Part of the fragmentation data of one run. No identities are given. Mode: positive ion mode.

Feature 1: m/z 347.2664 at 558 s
303.0983 | 999; 220.0876 | 280; 304.1026 | 206; 100.1106 | 147; 235.1102 | 112; 263.1056 | 108; 205.1009 | 103; 189.0548 | 93; 227.1756 | 91; 326.2452 | 87; 198.1489 | 79; 338.0463 | 74; 283.7175 | 74; 142.0869 | 72; 221.0915 | 72; 280.1091 | 64; 213.1626 | 51; 340.0385 | 49; 277.0319 | 48; 210.1491 | 48; 231.0803 | 47; 220.1676 | 46

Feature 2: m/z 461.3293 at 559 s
396.8029 | 999; 185.0779 | 687; 449.1514 | 678; 449.6516 | 669; 220.0883 | 621; 263.1041 | 589; 440.1496 | 526; 340.2581 | 518; 205.0997 | 461; 231.0804 | 461; 309.0974 | 390; 221.0933 | 375; 242.0861 | 366; 353.0460 | 366; 235.1800 | 357; 422.0475 | 357; 337.0784 | 324; 340.7553 | 297; 344.2412 | 291; 461.3288 | 253; 397.3047 | 247; 183.1109 | 244

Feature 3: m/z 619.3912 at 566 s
370.2335 | 999; 253.1543 | 797; 483.3171 | 752; 133.0846 | 528; 384.2488 | 453; 342.2382 | 363; 271.1644 | 306; 214.1422 | 305; 267.1693 | 305; 512.8240 | 254; 232.1280 | 253; 371.2357 | 237; 200.1270 | 217; 484.3184 | 213; 177.1119 | 187; 285.1803 | 176; 619.3920 | 173; 186.1486 | 156; 131.0862 | 155; 143.1165 | 149; 356.2542 | 137; 147.1001 | 124

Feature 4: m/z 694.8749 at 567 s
694.8794 | 999; 690.4029 | 666; 690.9059 | 524; 133.0847 | 210; 691.4037 | 192; 672.8622 | 150; 342.2390 | 131; 689.8992 | 118; 672.3619 | 100; 253.1530 | 99; 370.2343 | 83; 187.1077 | 80; 147.1033 | 77; 177.1112 | 70; 109.0732 | 70; 329.1819 | 69; 271.1649 | 66; 650.3446 | 64; 153.1016 | 60; 191.1273 | 58; 691.9095 | 54; 343.2435 | 51

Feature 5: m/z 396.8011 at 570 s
340.2593 | 999; 283.7174 | 578; 142.0849 | 413; 227.1761 | 400; 114.0896 | 354; 100.1107 | 337; 340.7645 | 299; 196.1338 | 259; 326.2423 | 217; 220.1640 | 197; 284.2191 | 174; 396.7966 | 164; 327.2447 | 120; 185.1647 | 99; 213.1619 | 93; 341.2590 | 66; 199.1804 | 65; 143.0875 | 59; 128.1056 | 52; 391.9135 | 52; 358.2824 | 52; 394.2559 | 51

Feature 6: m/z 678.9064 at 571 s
370.2330 | 999; 483.3170 | 482; 253.1539 | 441; 678.9086 | 390; 342.2377 | 343; 133.0841 | 270; 271.1661 | 219; 371.2357 | 199; 214.1432 | 179; 484.3171 | 158; 572.3405 | 151; 340.2583 | 135; 326.2416 | 120; 186.1492 | 108; 579.3477 | 100; 494.2957 | 96; 147.0988 | 90; 343.2411 | 87; 177.1115 | 86; 129.0996 | 82; 196.1329 | 80; 200.1281 | 78

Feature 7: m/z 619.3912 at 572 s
370.2334 | 999; 253.1540 | 589; 483.3159 | 388; 271.1645 | 331; 342.2379 | 292; 133.0847 | 170; 371.2357 | 169; 232.1302 | 137; 200.1279 | 123; 143.1160 | 121; 519.8312 | 109; 484.3166 | 106; 182.1169 | 106; 254.1578 | 105; 172.1328 | 92; 520.3356 | 91; 177.1118 | 90; 124.0790 | 79; 345.2132 | 78; 619.3976 | 78; 146.0916 | 72; 610.3823 | 68

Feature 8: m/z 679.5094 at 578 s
267.1702 | 999; 370.2336 | 645; 384.2491 | 497; 253.1546 | 447; 196.1334 | 414; 326.2432 | 413; 133.0844 | 300; 285.1783 | 298; 271.1649 | 262; 143.1165 | 255; 483.3163 | 225; 439.3290 | 215; 214.1427 | 197; 177.1124 | 191; 356.2542 | 185; 371.2347 | 178; 329.1830 | 176; 342.2372 | 166; 187.1066 | 161; 182.1168 | 148; 210.1479 | 140; 129.1016 | 139

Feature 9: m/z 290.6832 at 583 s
164.0936 | 999; 120.0792 | 703; 103.0531 | 170; 165.0963 | 82; 249.1815 | 56; 164.1245 | 51; 258.2205 | 50; 137.0581 | 41; 121.0818 | 36; 221.1182 | 36; 119.0823 | 30

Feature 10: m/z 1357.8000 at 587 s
1357.8008 | 999; 1351.8408 | 73; 693.9028 | 73; 687.3932 | 63; 686.8884 | 50; 854.5228 | 47; 498.3344 | 45; 853.5214 | 43; 687.8972 | 40; 329.1830 | 39; 499.3371 | 34; 740.4418 | 32; 741.4288 | 32; 384.2514 | 32; 694.4064 | 31; 1352.8334 | 29; 385.2493 | 28; 685.9041 | 26; 267.1702 | 25; 370.2387 | 23; 855.5210 | 23; 483.3133 | 21

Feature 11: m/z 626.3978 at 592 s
384.2484 | 999; 267.1701 | 881; 497.3326 | 625; 285.1785 | 315; 356.2542 | 309; 196.1333 | 241; 574.3931 | 205; 177.1123 | 199; 214.1446 | 190; 385.2503 | 189; 519.8302 | 185; 232.1289 | 185; 133.0856 | 184; 143.1161 | 163; 102.0660 | 138; 171.1134 | 134; 498.3388 | 133; 345.2155 | 127; 161.0924 | 126; 624.3747 | 117; 286.1832 | 106; 552.4086 | 103

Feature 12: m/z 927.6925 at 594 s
340.2589 | 999; 326.2437 | 985; 453.3431 | 599; 439.3275 | 387; 566.4268 | 340; 327.2460 | 190; 341.2621 | 186; 196.1328 | 172; 454.3471 | 171; 213.1597 | 134; 210.1487 | 133; 227.1757 | 119; 552.4099 | 93; 100.1104 | 86; 440.3310 | 84; 679.5139 | 83; 693.5281 | 76; 567.4302 | 76; 142.0852 | 67; 806.6129 | 54; 680.5161 | 42; 185.1642 | 42

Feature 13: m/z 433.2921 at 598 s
157.0835 | 999; 164.0940 | 507; 149.0233 | 382; 312.6726 | 298; 315.7136 | 298; 156.1716 | 282; 129.1021 | 261; 158.0492 | 251; 290.6843 | 251; 379.2949 | 246; 146.0220 | 235; 284.2402 | 230; 405.1864 | 230; 115.0525 | 220; 194.2047 | 209; 237.1532 | 209; 285.2083 | 209; 147.1137 | 204; 316.1334 | 204; 331.2202 | 204; 431.2827 | 204; 377.7838 | 194

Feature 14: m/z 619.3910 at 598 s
370.2348 | 999; 253.1547 | 559; 519.8278 | 493; 483.3199 | 424; 615.8607 | 409; 133.0843 | 351; 131.0859 | 332; 615.3566 | 323; 342.2405 | 304; 271.1636 | 289; 232.1287 | 245; 616.3549 | 216; 586.3960 | 187; 497.3372 | 170; 371.2377 | 166; 614.8503 | 166; 129.0923 | 162; 591.3229 | 160; 616.8489 | 160; 199.2111 | 157; 143.1176 | 149; 172.1345 | 138

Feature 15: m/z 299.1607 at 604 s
220.0878 | 999; 192.0926 | 375; 205.1006 | 311; 221.0927 | 257; 235.1123 | 225; 299.1606 | 217; 191.0860 | 213; 97.0632 | 207; 164.0913 | 199; 204.0921 | 177; 203.0835 | 145; 153.1267 | 111; 109.0991 | 100; 219.0796 | 89; 193.0954 | 84; 107.0832 | 79; 120.0787 | 77; 121.0990 | 67; 222.1205 | 62; 190.0781 | 62; 180.1099 | 59; 231.0790 | 57

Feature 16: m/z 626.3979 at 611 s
384.2496 | 999; 267.1694 | 593; 497.3335 | 366; 285.1805 | 295; 356.2541 | 216; 349.1404 | 171; 519.8309 | 166; 268.1741 | 156; 385.2534 | 156; 196.1329 | 151; 214.1432 | 150; 624.3776 | 139; 232.1305 | 135; 498.3379 | 126; 322.2747 | 124; 520.3295 | 96; 164.0934 | 92; 143.1178 | 88; 345.2123 | 86; 286.1859 | 75; 484.3146 | 73; 626.3942 | 72

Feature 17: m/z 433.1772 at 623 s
119.0838 | 999; 157.0832 | 336; 120.0864 | 105; 135.0788 | 70; 430.3240 | 61; 149.0219 | 57; 105.0680 | 56; 429.3179 | 56

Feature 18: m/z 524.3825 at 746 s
359.2438 | 999; 360.2437 | 468; 359.7454 | 398; 240.1289 | 327; 360.7460 | 189; 241.1270 | 187; 358.2438 | 123; 241.0222 | 112; 239.2366 | 107; 361.2456 | 95; 405.2134 | 84; 313.2728 | 80; 358.7457 | 66; 479.2547 | 59; 129.9861 | 51; 481.2510 | 49; 109.1004 | 43; 461.2419 | 42; 357.7472 | 41; 327.2004 | 40; 387.2027 | 38; 141.1126 | 36

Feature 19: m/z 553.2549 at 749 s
553.2560 | 999; 119.0840 | 358; 120.0878 | 178; 133.0632 | 63; 419.1844 | 48; 263.1269 | 47; 264.1313 | 28; 532.2820 | 26; 121.0909 | 24; 134.0668 | 22; 133.0847 | 21; 135.0785 | 17; 533.2808 | 16; 420.1917 | 15; 398.2019 | 14; 129.0527 | 12; 111.0421 | 12; 107.0844 | 12

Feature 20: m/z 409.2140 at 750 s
409.2124 | 999; 105.0677 | 525; 133.0855 | 380; 233.1768 | 320; 195.1227 | 317; 135.0014 | 258; 133.0642 | 216; 154.1569 | 210; 406.7201 | 202; 106.0709 | 196; 405.1767 | 181; 129.9852 | 178; 211.1832 | 160; 251.1583 | 160; 204.9587 | 157; 96.0865 | 154; 212.1823 | 151; 112.0872 | 136; 251.0212 | 136; 326.2290 | 136; 139.0861 | 130; 232.1294 | 130

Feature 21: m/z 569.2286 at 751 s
569.2285 | 999; 226.9511 | 398; 371.2267 | 194; 158.9657 | 154; 421.1459 | 76; 107.9630 | 75; 409.2078 | 65; 351.8246 | 60; 133.0865 | 58; 479.1671 | 53; 362.9249 | 48; 177.1173 | 44; 329.1820 | 44; 413.3247 | 43; 280.9478 | 42; 175.9562 | 41; 477.1783 | 41; 97.0995 | 39; 205.0565 | 37; 109.1031 | 35; 279.0058 | 34; 310.1383 | 33

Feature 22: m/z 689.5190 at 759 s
354.2695 | 999; 353.2657 | 765; 355.2717 | 604; 359.2442 | 383; 360.2439 | 167; 359.7465 | 164; 524.3841 | 132; 239.2356 | 95; 313.2740 | 85; 524.8854 | 85; 356.2758 | 79; 226.9504 | 75; 360.7432 | 62; 479.2507 | 55; 525.3845 | 46; 525.8870 | 39; 331.2826 | 38; 405.2146 | 33; 314.2780 | 31; 361.2427 | 30

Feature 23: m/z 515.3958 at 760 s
350.2581 | 999; 185.0797 | 808; 327.2007 | 711; 129.9856 | 362; 243.9423 | 325; 353.2639 | 283; 351.2571 | 279; 226.9472 | 270; 158.9607 | 265; 180.0849 | 265; 462.6659 | 260; 389.2084 | 256; 242.9242 | 251; 288.1941 | 246; 504.7552 | 246; 226.9677 | 232; 213.1429 | 228; 448.3897 | 218; 450.3178 | 218; 350.7532 | 214; 223.0495 | 200; 510.0742 | 195

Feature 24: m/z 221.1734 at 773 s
96.9352 | 999; 191.0837 | 944; 137.9621 | 559; 141.9336 | 500; 105.0443 | 470; 192.0888 | 450; 107.0839 | 406; 117.0670 | 381; 144.9546 | 376; 119.0854 | 317; 121.0728 | 317; 135.9242 | 297; 111.0791 | 282; 114.9457 | 228; 205.0981 | 228; 135.9677 | 223; 155.9734 | 223; 97.9419 | 193; 100.0717 | 193; 109.0998 | 193; 109.9644 | 188; 111.8688 | 188

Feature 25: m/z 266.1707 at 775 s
128.9526 | 999; 126.9654 | 829; 124.1101 | 666; 129.9854 | 659; 192.0886 | 644; 95.0857 | 599; 225.1459 | 584; 98.9805 | 525; 191.0839 | 414; 252.2355 | 385; 158.1940 | 370; 103.0529 | 355; 117.9647 | 355; 113.9818 | 348; 116.9697 | 340; 220.0880 | 340; 97.9891 | 333; 203.0804 | 333; 139.0393 | 326; 106.0634 | 318; 111.0779 | 318; 123.1128 | 311

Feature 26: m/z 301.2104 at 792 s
220.0879 | 999; 257.2464 | 370; 109.0996 | 342; 192.0936 | 304; 103.0726 | 227; 301.2083 | 223; 205.1010 | 200; 203.0864 | 187; 191.0844 | 162; 235.1120 | 138; 298.3494 | 107; 97.0973 | 106; 202.0768 | 99; 95.0834 | 94; 258.2510 | 93; 193.0992 | 91; 221.0910 | 91; 115.0533 | 80; 204.0944 | 80; 275.2545 | 78; 219.0781 | 76; 96.0870 | 74

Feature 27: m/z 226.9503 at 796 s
137.9624 | 999; 116.9708 | 549; 155.9714 | 467; 96.9345 | 447; 141.9338 | 242; 97.9406 | 232; 114.9476 | 181; 144.0789 | 177; 95.0832 | 174; 118.9644 | 174; 98.9339 | 153; 155.0600 | 150; 154.1073 | 147; 152.9535 | 143; 189.0533 | 143; 158.0692 | 133; 214.0519 | 133; 105.0326 | 130; 115.9621 | 130; 119.0465 | 130; 139.9603 | 130; 114.9617 | 126

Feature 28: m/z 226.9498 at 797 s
96.9356 | 999; 137.9654 | 510; 116.9706 | 461; 155.9739 | 379; 114.9473 | 355; 159.9469 | 281; 141.9339 | 269; 131.9488 | 249; 138.9638 | 228; 139.9857 | 208; 168.9353 | 200; 126.9649 | 188; 140.9382 | 184; 147.1211 | 179; 103.0526 | 167; 132.0445 | 167; 117.0573 | 163; 125.9510 | 163; 130.0605 | 163; 129.0700 | 155; 191.0840 | 151; 117.9753 | 147

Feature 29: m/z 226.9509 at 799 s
96.9358 | 999; 137.9625 | 903; 114.9465 | 509; 121.0635 | 458; 97.9398 | 354; 155.9739 | 314; 128.9600 | 279; 124.9397 | 275; 130.0645 | 275; 127.9719 | 255; 113.9378 | 231; 140.9356 | 223; 159.9441 | 199; 126.9667 | 195; 115.0500 | 187; 120.9691 | 183; 117.9806 | 171; 122.0942 | 167; 161.9493 | 159; 130.9240 | 155; 174.1297 | 155; 128.9308 | 151

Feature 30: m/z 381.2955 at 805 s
381.2959 | 999; 107.9644 | 882; 184.8907 | 475; 151.0962 | 407; 237.1176 | 401; 128.9478 | 351; 95.0838 | 327; 99.0884 | 302; 195.1224 | 278; 342.3067 | 278; 141.1123 | 271; 171.0672 | 271; 180.0106 | 265; 247.0562 | 253; 341.2263 | 253; 142.9990 | 240; 170.9946 | 240; 238.0267 | 240; 129.9886 | 234; 368.3119 | 234; 245.1607 | 228; 378.3014 | 228

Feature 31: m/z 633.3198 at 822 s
633.3226 | 999; 119.0841 | 534; 120.0878 | 204; 226.9500 | 124; 580.3082 | 58; 283.2617 | 53; 631.4742 | 50; 133.0644 | 49; 612.3441 | 44; 158.9629 | 32; 613.3432 | 32; 311.2964 | 30; 461.2407 | 28; 601.2920 | 27; 103.0529 | 25; 134.0654 | 24; 225.0948 | 21; 137.0244 | 21; 157.1037 | 21; 121.0972 | 20; 381.2967 | 20; 275.1645 | 19

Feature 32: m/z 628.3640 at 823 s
119.0839 | 999; 120.0868 | 128; 625.3037 | 108; 129.9863 | 80; 133.0647 | 70; 579.3094 | 55; 226.9525 | 53; 611.3355 | 52; 177.0894 | 47; 129.0532 | 42; 381.2991 | 42; 265.9601 | 38; 111.0417 | 37; 613.3570 | 33; 145.0996 | 32; 95.0478 | 31; 177.1059 | 30; 445.2367 | 30

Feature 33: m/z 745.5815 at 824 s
382.3012 | 999; 381.2955 | 643; 709.3816 | 402; 383.3056 | 376; 226.9512 | 263; 391.3173 | 177; 388.2723 | 152; 265.9613 | 129; 387.2751 | 98; 544.2089 | 89; 710.3913 | 89; 612.1982 | 83; 341.3007 | 64; 469.9266 | 62; 545.2138 | 56; 133.0853 | 54; 107.9653 | 53; 389.8498 | 53; 537.9181 | 52; 267.2677 | 49; 141.1088 | 45; 384.3099 | 45

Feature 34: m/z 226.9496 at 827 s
96.9356 | 999; 137.9623 | 895; 97.9433 | 740; 116.9702 | 586; 155.9747 | 408; 116.9569 | 383; 129.0646 | 288; 129.9416 | 283; 142.9333 | 268; 141.9366 | 239; 95.9360 | 224; 118.9673 | 224; 126.9668 | 194; 128.0484 | 189; 112.9311 | 184; 117.9766 | 184; 130.0633 | 184; 114.0919 | 174; 158.1057 | 174; 114.9449 | 169; 169.9390 | 169; 226.9497 | 169

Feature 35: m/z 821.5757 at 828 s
141.1121 | 999; 119.0840 | 614; 112.0852 | 303; 681.4708 | 162; 722.4960 | 130; 723.5018 | 93; 142.1150 | 86; 120.0876 | 76; 146.0951 | 68; 98.0692 | 60; 682.4784 | 53; 226.9516 | 50; 679.4580 | 45; 111.0425 | 34; 588.4271 | 32

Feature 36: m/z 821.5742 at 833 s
141.1122 | 999; 119.0839 | 545; 112.0852 | 301; 722.4980 | 136; 681.4704 | 133; 682.4747 | 71; 723.5012 | 67; 142.1143 | 60; 120.0872 | 52; 98.0695 | 51; 679.4543 | 42; 146.0954 | 34; 133.0632 | 32

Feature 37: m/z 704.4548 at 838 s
704.4573 | 999; 119.0839 | 319; 120.0875 | 128; 226.9514 | 48; 683.4799 | 31; 135.0790 | 17; 362.9256 | 16; 121.0904 | 16; 129.0529 | 15; 158.9641 | 12; 111.0425 | 11; 684.4829 | 11

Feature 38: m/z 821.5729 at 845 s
141.1122 | 999; 119.0840 | 522; 112.0852 | 362; 681.4722 | 163; 722.4983 | 157; 723.5026 | 86; 142.1151 | 77; 682.4756 | 65; 98.0694 | 50; 120.0873 | 44; 679.4559 | 41; 146.0955 | 32

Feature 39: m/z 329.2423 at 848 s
329.2417 | 999; 326.3773 | 484; 95.0842 | 280; 285.2805 | 258; 129.9849 | 255; 149.0580 | 232; 327.3838 | 220; 125.1321 | 194; 165.9329 | 178; 186.2221 | 153; 95.0467 | 143; 150.0555 | 143; 164.1163 | 137; 131.0816 | 130; 191.1748 | 130; 229.1847 | 127; 107.0845 | 124; 285.1486 | 124; 286.2988 | 124; 101.0677 | 118; 187.2235 | 118; 111.0387 | 115

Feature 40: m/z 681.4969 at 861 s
226.9518 | 999; 429.0873 | 640; 355.0683 | 345; 119.0840 | 310; 221.0843 | 269; 356.0681 | 197; 133.0849 | 167; 341.0183 | 164; 242.9242 | 153; 430.0876 | 150; 294.9397 | 128; 243.9386 | 122; 158.9646 | 121; 607.3923 | 113; 239.0956 | 108; 359.0292 | 105; 265.9599 | 103; 430.9193 | 103; 199.1237 | 97; 678.5534 | 95; 677.4818 | 92; 265.1632 | 87

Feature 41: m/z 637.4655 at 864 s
226.9510 | 999; 362.9260 | 325; 360.3234 | 207; 430.9128 | 196; 158.9628 | 154; 311.2944 | 146; 303.0994 | 145; 283.2653 | 90; 357.2631 | 61; 294.9366 | 59; 498.8972 | 57; 227.9535 | 51; 491.3340 | 50; 119.0829 | 49; 284.2669 | 41; 177.1112 | 36; 361.3278 | 32; 304.1017 | 31; 144.0765 | 30

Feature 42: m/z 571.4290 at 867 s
226.9506 | 999; 133.0847 | 644; 177.1116 | 258; 562.9176 | 249; 221.1374 | 241; 158.9653 | 240; 571.4282 | 200; 371.2278 | 193; 565.3912 | 165; 563.4123 | 164; 362.9293 | 156; 199.1227 | 149; 430.9126 | 120; 294.9379 | 118; 265.9649 | 114; 144.0750 | 108; 227.9565 | 105; 276.1541 | 100; 129.9846 | 98; 565.8991 | 97; 216.9210 | 94; 210.1165 | 94

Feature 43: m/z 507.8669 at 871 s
469.3762 | 999; 470.3853 | 870; 287.1744 | 692; 133.0828 | 552; 142.9376 | 479; 144.0755 | 419; 102.0670 | 395; 129.9850 | 356; 104.9686 | 349; 254.2467 | 321; 117.0924 | 290; 284.2943 | 283; 151.0954 | 259; 119.0821 | 238; 505.2895 | 238; 226.9515 | 230; 158.9716 | 203; 275.1681 | 196; 327.2010 | 185; 478.2395 | 178; 250.2232 | 175; 205.0979 | 168

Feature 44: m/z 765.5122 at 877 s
141.1122 | 999; 119.0843 | 384; 112.0853 | 254; 625.4082 | 138; 666.4355 | 118; 226.9514 | 100; 667.4395 | 70; 142.1158 | 69; 626.4120 | 60; 623.3934 | 45; 362.9267 | 36; 98.0689 | 35; 120.0868 | 34

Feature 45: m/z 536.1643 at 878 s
281.0513 | 999; 299.0620 | 611; 147.0647 | 415; 149.0432 | 373; 415.0360 | 305; 282.0513 | 261; 300.0613 | 242; 129.9857 | 242; 503.1060 | 204; 265.9616 | 182; 283.0490 | 147; 226.9521 | 140; 416.0373 | 134; 158.9639 | 125; 326.9654 | 115; 344.9746 | 110; 359.0296 | 103; 301.0589 | 101; 223.0664 | 97; 341.0176 | 95; 504.1081 | 92; 417.0346 | 87

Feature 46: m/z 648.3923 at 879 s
226.9507 | 999; 648.3970 | 582; 158.9645 | 452; 243.9424 | 330; 362.9268 | 227; 164.9195 | 172; 242.9232 | 160; 379.9195 | 158; 120.0876 | 137; 232.9072 | 133; 129.9860 | 127; 265.9627 | 125; 447.9037 | 123; 119.0829 | 118; 294.9370 | 118; 133.0836 | 116; 175.9537 | 109; 107.9648 | 100; 645.5181 | 91; 135.0005 | 86; 310.9077 | 84; 175.0924 | 71

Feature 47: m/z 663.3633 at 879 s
226.9509 | 999; 591.4955 | 813; 158.9640 | 492; 592.4966 | 449; 311.2935 | 415; 495.2640 | 266; 663.3613 | 259; 309.2802 | 247; 519.4434 | 237; 265.9610 | 235; 593.4982 | 205; 252.8760 | 194; 320.8620 | 189; 205.1112 | 150; 439.1990 | 146; 310.2816 | 140; 551.3274 | 130; 197.9758 | 126; 381.2960 | 119; 216.9209 | 117; 523.4702 | 117; 312.3006 | 116

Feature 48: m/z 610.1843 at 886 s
355.0700 | 999; 221.0841 | 336; 356.0700 | 302; 281.0507 | 264; 299.0622 | 191; 266.9984 | 187; 357.0685 | 171; 149.0437 | 155; 239.0936 | 155; 147.0639 | 150; 285.0089 | 128; 400.9837 | 113; 415.0376 | 104; 282.0515 | 74; 222.0866 | 74; 610.1830 | 73; 265.9607 | 70; 226.9501 | 68; 129.9861 | 59; 283.0471 | 49; 240.0962 | 43; 416.0366 | 41

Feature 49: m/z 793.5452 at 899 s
141.1121 | 999; 119.0841 | 306; 112.0855 | 297; 694.4670 | 201; 695.4708 | 102; 651.4249 | 91; 133.0633 | 91; 517.3528 | 67; 142.1143 | 64; 239.2362 | 64; 385.2938 | 57; 226.9509 | 49; 98.0694 | 48; 560.3943 | 47; 652.4293 | 38; 120.0869 | 36; 519.3671 | 34; 665.4376 | 33; 426.3202 | 33; 111.0423 | 32; 158.9642 | 30

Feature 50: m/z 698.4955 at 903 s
226.9510 | 999; 119.0841 | 461; 158.9638 | 290; 362.9265 | 273; 430.9149 | 176; 239.2366 | 153; 385.2955 | 104; 135.0797 | 102; 694.5634 | 94; 519.3665 | 81; 294.9379 | 73; 311.2934 | 50; 265.2518 | 50; 95.0840 | 49; 120.0881 | 48; 111.0423 | 48; 362.3372 | 42; 129.0535 | 39; 227.2009 | 31; 695.5724 | 30

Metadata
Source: Xenorhabdus
MS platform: impact
Preparation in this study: Bacterial culture extracts analysed by UPLC-HRMS on a Bruker impact QTOF instrument.
Project: Xenorhabdus Photorhabdus GoetheUni
Keywords: Xenorhabdus, Photorhabus
MassIVE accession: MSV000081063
